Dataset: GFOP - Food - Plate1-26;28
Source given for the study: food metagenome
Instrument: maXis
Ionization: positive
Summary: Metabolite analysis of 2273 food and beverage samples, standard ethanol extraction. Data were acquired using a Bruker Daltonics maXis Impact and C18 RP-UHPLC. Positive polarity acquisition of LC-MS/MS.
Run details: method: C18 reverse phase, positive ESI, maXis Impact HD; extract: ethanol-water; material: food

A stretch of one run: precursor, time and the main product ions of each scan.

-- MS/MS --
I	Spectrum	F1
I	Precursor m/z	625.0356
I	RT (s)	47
mz	rel_int
393.9701	0.02
413.9772	0.01
415.9733	0.01
455.9874	0.02
475.9922	0.02
477.9886	0.04
540.0059	0.11
541.0089	0.02
558.0165	0.03
622.0292	1.00
623.0322	0.18

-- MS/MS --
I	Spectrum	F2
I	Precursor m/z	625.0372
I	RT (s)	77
mz	rel_int
393.9692	0.02
413.9772	0.01
415.9719	0.01
455.9866	0.02
475.9934	0.02
477.9894	0.04
540.0064	0.10
541.0083	0.01
558.0159	0.03
622.0294	1.00
623.0317	0.18

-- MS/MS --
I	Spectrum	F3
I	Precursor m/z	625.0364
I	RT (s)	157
mz	rel_int
331.9516	0.01
393.9720	0.02
413.9777	0.01
415.9729	0.01
455.9868	0.02
475.9941	0.02
477.9886	0.04
540.0059	0.11
541.0078	0.01
558.0156	0.03
622.0287	1.00
623.0315	0.17

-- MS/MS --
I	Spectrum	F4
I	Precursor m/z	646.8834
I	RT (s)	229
mz	rel_int
129.1033	0.08
147.0748	0.26
173.1290	0.08
201.1221	0.11
226.1523	0.20
244.1290	1.00
245.1306	0.17
634.4363	0.06
635.4245	0.05
644.0082	0.21

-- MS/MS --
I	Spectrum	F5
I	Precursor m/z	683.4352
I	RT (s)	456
mz	rel_int
622.0276	0.05
683.4352	1.00

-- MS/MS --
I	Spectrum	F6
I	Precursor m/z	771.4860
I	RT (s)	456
mz	rel_int
771.3625	0.04
771.4853	1.00

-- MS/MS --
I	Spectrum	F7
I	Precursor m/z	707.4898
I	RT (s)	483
mz	rel_int
707.4930	1.00

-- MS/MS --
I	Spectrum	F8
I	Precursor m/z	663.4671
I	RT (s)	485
mz	rel_int
622.0290	0.09
663.4658	1.00

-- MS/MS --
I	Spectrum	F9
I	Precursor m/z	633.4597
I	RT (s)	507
mz	rel_int
633.3550	0.03
633.4562	1.00

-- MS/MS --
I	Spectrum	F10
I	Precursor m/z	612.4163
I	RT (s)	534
mz	rel_int
612.4135	1.00

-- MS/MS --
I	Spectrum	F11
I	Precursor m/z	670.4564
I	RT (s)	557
mz	rel_int
667.3984	0.04
670.4564	1.00

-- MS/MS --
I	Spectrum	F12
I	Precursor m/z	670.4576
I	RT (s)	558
mz	rel_int
184.0739	0.03
622.0330	0.04
667.4106	0.05
670.4564	1.00

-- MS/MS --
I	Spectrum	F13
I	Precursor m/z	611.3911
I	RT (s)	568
mz	rel_int
588.3757	0.06
611.3882	1.00

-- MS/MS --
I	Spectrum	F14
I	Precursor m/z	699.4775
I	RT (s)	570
mz	rel_int
233.1739	0.03
699.4766	1.00

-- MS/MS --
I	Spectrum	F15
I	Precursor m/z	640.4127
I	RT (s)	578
mz	rel_int
135.0036	0.03
617.4097	0.06
640.4106	1.00

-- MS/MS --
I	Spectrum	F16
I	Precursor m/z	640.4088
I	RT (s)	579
mz	rel_int
283.2655	0.04
617.4083	0.14
617.9081	0.10
640.4114	1.00

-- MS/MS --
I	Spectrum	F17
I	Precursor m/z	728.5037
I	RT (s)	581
mz	rel_int
184.0732	0.03
728.4981	1.00

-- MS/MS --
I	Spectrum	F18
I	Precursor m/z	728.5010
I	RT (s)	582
mz	rel_int
184.0745	0.03
563.3864	0.02
728.4969	1.00

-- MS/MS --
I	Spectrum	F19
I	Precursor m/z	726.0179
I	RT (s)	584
mz	rel_int
157.1035	0.55
184.0774	0.73
337.1132	0.59
505.3401	1.00

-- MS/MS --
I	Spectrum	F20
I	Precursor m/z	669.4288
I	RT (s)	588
mz	rel_int
87.0438	0.03
646.4321	0.04
646.9378	0.03
667.4042	0.13
669.4308	1.00

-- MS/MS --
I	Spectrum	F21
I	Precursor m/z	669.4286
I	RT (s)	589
mz	rel_int
622.0349	0.03
646.4262	0.09
646.9349	0.03
667.4074	0.12
669.4289	1.00

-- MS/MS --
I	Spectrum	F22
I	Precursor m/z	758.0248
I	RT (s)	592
mz	rel_int
184.0724	0.29
284.8124	0.04
755.4572	0.09
756.4694	0.07
758.0190	1.00

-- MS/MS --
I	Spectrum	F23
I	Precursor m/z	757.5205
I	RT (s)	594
mz	rel_int
117.0907	0.01
175.1341	0.01
184.0721	0.05
186.1197	0.01
197.1133	0.02
621.4242	0.02
755.4604	0.05
757.5206	1.00

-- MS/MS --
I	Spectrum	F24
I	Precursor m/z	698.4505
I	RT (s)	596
mz	rel_int
675.4442	0.09
675.9548	0.04
676.4584	0.05
698.4527	1.00

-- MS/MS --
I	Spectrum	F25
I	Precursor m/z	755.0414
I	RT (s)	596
mz	rel_int
157.1019	0.88
184.0742	1.00
371.2420	0.79
737.5021	0.83

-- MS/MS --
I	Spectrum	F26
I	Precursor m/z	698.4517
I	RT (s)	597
mz	rel_int
87.0420	0.04
311.2970	0.02
533.3257	0.02
675.4445	0.06
675.9521	0.05
676.4570	0.03
698.4507	1.00

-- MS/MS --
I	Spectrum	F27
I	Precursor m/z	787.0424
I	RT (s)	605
mz	rel_int
175.1305	0.01
184.0736	0.16
185.0766	0.02
186.1237	0.02
505.3367	0.01
563.3808	0.01
605.5576	0.06
606.5577	0.02
679.4533	0.02
785.5411	0.03
787.0403	1.00

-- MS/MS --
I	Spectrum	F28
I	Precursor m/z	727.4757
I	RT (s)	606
mz	rel_int
704.4660	0.05
704.9672	0.03
727.4713	1.00

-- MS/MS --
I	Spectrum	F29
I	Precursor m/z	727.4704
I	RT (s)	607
mz	rel_int
649.4212	0.01
704.4688	0.07
704.9731	0.03
705.4698	0.03
727.4733	1.00

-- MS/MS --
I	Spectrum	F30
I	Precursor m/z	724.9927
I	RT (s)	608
mz	rel_int
117.0901	0.23
704.4749	1.00
704.9637	0.73
705.4738	0.32

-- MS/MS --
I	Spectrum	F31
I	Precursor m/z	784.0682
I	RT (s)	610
mz	rel_int
184.0713	1.00
185.0793	0.22
186.1234	0.32
621.4204	0.22

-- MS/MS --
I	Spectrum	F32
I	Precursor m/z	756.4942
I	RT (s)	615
mz	rel_int
184.0748	0.09
475.2906	0.03
733.4911	0.02
733.9842	0.04
756.4940	1.00

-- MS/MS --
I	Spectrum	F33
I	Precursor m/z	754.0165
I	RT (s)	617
mz	rel_int
87.0447	0.52
200.1192	0.47
417.2458	0.36
475.2883	0.44
733.4792	0.62
733.9891	1.00

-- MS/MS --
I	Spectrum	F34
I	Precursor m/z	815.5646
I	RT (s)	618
mz	rel_int
125.0004	0.02
157.1038	0.01
175.1359	0.01
184.0732	0.62
185.0739	0.02
186.1247	0.01
331.2090	0.01
337.1067	0.02
447.2924	0.02
448.2926	0.01
505.3239	0.01
621.4250	0.02
815.5604	1.00

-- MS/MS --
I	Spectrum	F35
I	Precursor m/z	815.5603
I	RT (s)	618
mz	rel_int
99.0788	0.01
117.0874	0.01
124.9981	0.01
157.1020	0.02
184.0727	0.47
185.0773	0.02
186.0785	0.01
207.9963	0.01
337.1023	0.01
447.2910	0.01
505.3452	0.01
563.3765	0.01
621.4208	0.01
815.5612	1.00

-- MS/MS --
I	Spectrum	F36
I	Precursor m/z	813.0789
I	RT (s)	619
mz	rel_int
125.0012	0.02
157.1059	0.02
157.1227	0.03
184.0728	1.00
185.0781	0.04
186.1235	0.04
389.2556	0.02
447.2954	0.05
505.3334	0.03
506.3333	0.02
563.3787	0.03
621.4183	0.03
622.4180	0.02
679.4744	0.03

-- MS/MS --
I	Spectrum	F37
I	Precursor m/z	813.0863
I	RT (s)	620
mz	rel_int
117.0933	0.04
157.1042	0.03
175.1315	0.03
184.0737	1.00
185.0738	0.07
207.9970	0.03
389.2533	0.03
447.2961	0.05
448.3010	0.03
505.3371	0.04
563.3743	0.03
621.4164	0.03
679.4512	0.03
737.4992	0.04

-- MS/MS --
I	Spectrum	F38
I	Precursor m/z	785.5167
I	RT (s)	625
mz	rel_int
184.0734	0.14
185.0752	0.02
190.9011	0.04
591.3716	0.02
649.4197	0.02
762.5170	0.05
763.0165	0.04
785.5138	1.00

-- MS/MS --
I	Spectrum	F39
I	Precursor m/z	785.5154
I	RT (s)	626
mz	rel_int
87.0441	0.02
184.0749	0.07
200.1201	0.01
417.2352	0.02
475.2989	0.02
533.3275	0.01
591.3719	0.01
605.5477	0.01
762.5115	0.05
763.0084	0.01
763.5104	0.01
785.5143	1.00

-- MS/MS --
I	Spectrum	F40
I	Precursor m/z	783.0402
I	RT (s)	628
mz	rel_int
184.0699	0.80
417.2457	0.42
533.3165	0.43
591.3707	0.48
707.4515	0.40
762.5043	0.72
763.0106	1.00

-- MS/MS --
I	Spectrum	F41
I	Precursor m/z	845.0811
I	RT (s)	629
mz	rel_int
157.1043	0.02
184.0716	0.06
331.2116	0.02
447.2824	0.02
679.4557	0.02
843.5662	0.09
845.0842	1.00

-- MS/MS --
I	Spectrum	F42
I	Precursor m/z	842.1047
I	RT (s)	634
mz	rel_int
117.0911	0.57
157.1221	0.35
175.1358	0.50
184.0724	1.00
186.1249	0.96
389.2526	0.39
447.2930	0.60
505.3360	0.77
563.3727	0.70
621.4199	0.36
679.4553	0.57

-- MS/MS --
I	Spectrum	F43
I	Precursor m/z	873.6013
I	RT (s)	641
mz	rel_int
99.0818	0.02
175.1336	0.02
184.0728	0.03
186.1223	0.01
244.1635	0.02
447.2961	0.02
505.3315	0.02
563.3732	0.02
621.4135	0.02
737.5029	0.02
873.6027	1.00

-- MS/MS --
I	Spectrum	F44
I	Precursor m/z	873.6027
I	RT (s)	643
mz	rel_int
175.1306	0.02
184.0678	0.01
190.9033	0.01
215.1467	0.01
331.2076	0.01
389.2565	0.01
447.2923	0.01
505.3389	0.02
621.4221	0.02
737.5135	0.02
873.6036	1.00

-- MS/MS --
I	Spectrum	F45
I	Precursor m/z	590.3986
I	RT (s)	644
mz	rel_int
389.2509	0.04
438.2903	0.05
587.5424	0.08
588.0530	0.04
590.4006	1.00

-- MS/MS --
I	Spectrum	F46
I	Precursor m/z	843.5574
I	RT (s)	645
mz	rel_int
87.0452	0.01
99.0788	0.02
229.1362	0.02
359.2055	0.02
475.2958	0.02
533.3305	0.02
591.3522	0.01
649.4044	0.02
707.4531	0.02
820.5542	0.02
821.5459	0.02
823.5466	0.02
841.0730	0.01
843.5559	1.00

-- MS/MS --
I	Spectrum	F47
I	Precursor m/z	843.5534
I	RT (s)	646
mz	rel_int
200.1233	0.01
417.2488	0.02
475.2856	0.02
533.3292	0.02
591.3649	0.02
649.4182	0.01
707.4553	0.01
765.4939	0.01
820.5619	0.02
821.0555	0.02
821.5564	0.01
841.0684	0.01
841.5595	0.01
843.5564	1.00

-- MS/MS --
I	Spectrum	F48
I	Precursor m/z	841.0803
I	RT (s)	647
mz	rel_int
417.2423	0.55
475.2849	0.85
533.3235	0.50
591.3821	0.64
649.4099	1.00
650.4255	0.43
708.4581	0.36
765.5051	0.54
820.5504	0.97
821.0551	0.41
841.0747	0.40

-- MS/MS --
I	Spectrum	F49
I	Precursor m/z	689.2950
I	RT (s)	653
mz	rel_int
243.1548	0.11
521.3777	1.00
522.3808	0.34
523.3866	0.07
547.3992	0.07
686.4515	0.10

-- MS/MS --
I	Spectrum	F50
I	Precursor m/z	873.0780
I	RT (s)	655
mz	rel_int
115.0742	0.01
184.0735	0.01
200.1206	0.02
417.2369	0.01
475.2932	0.01
533.3348	0.02
591.3671	0.03
707.4607	0.02
765.5067	0.02
823.5382	0.01
849.5638	0.01
870.0989	0.01
870.5864	0.01
873.0797	1.00

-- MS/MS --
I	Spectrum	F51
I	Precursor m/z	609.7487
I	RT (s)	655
mz	rel_int
607.5283	0.05
609.7469	1.00

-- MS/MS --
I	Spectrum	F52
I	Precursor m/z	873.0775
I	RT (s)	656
mz	rel_int
87.0420	0.01
200.1212	0.01
417.2489	0.02
475.2875	0.02
533.3231	0.01
591.3764	0.01
649.4180	0.01
707.4550	0.02
765.4832	0.01
823.5472	0.01
849.5760	0.02
850.5824	0.01
871.0988	0.02
873.0780	1.00

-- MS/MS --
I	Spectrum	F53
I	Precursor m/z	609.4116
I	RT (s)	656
mz	rel_int
297.2906	0.02
310.3083	0.03
505.3361	0.02
607.3979	0.02
607.5259	0.04
609.4138	1.00

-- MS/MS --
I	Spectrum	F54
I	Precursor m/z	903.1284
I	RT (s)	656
mz	rel_int
99.0806	0.02
117.0946	0.02
175.1313	0.02
447.3004	0.01
448.2930	0.01
505.3342	0.02
563.3767	0.02
872.5911	0.01
873.0718	0.01
901.6047	0.09
903.1258	1.00

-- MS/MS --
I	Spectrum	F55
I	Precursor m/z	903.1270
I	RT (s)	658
mz	rel_int
99.0802	0.01
117.0894	0.01
157.1232	0.01
186.1222	0.02
389.2473	0.01
505.3334	0.01
563.3809	0.01
621.4172	0.01
622.4448	0.01
679.4623	0.02
738.5095	0.01
872.5673	0.02
901.6002	0.05
903.1264	1.00

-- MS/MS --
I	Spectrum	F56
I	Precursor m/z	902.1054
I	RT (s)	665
mz	rel_int
157.1209	0.01
417.2395	0.02
475.2939	0.01
591.3768	0.02
649.4203	0.02
707.4573	0.03
765.4979	0.02
823.5306	0.02
879.0880	0.01
899.1082	0.01
899.6078	0.01
902.0988	1.00

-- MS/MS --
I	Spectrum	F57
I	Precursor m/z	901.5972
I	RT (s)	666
mz	rel_int
157.1231	0.01
229.1423	0.01
417.2481	0.01
475.2926	0.01
533.3322	0.02
591.3733	0.02
649.4070	0.02
707.4518	0.02
708.4532	0.01
765.4969	0.03
823.5356	0.02
878.5915	0.01
899.6132	0.02
901.5991	1.00

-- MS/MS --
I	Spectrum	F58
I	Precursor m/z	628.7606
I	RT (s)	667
mz	rel_int
585.5358	0.06
625.3134	0.04
625.3917	0.05
628.7573	1.00

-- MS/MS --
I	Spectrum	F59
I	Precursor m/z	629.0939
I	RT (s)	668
mz	rel_int
447.2971	0.04
621.4140	0.03
626.4039	0.04
629.0948	1.00

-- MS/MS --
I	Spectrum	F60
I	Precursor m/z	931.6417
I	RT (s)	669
mz	rel_int
215.1483	0.03
447.3060	0.02
563.3788	0.02
901.5953	0.03
902.0811	0.02
902.6018	0.02
931.6432	1.00
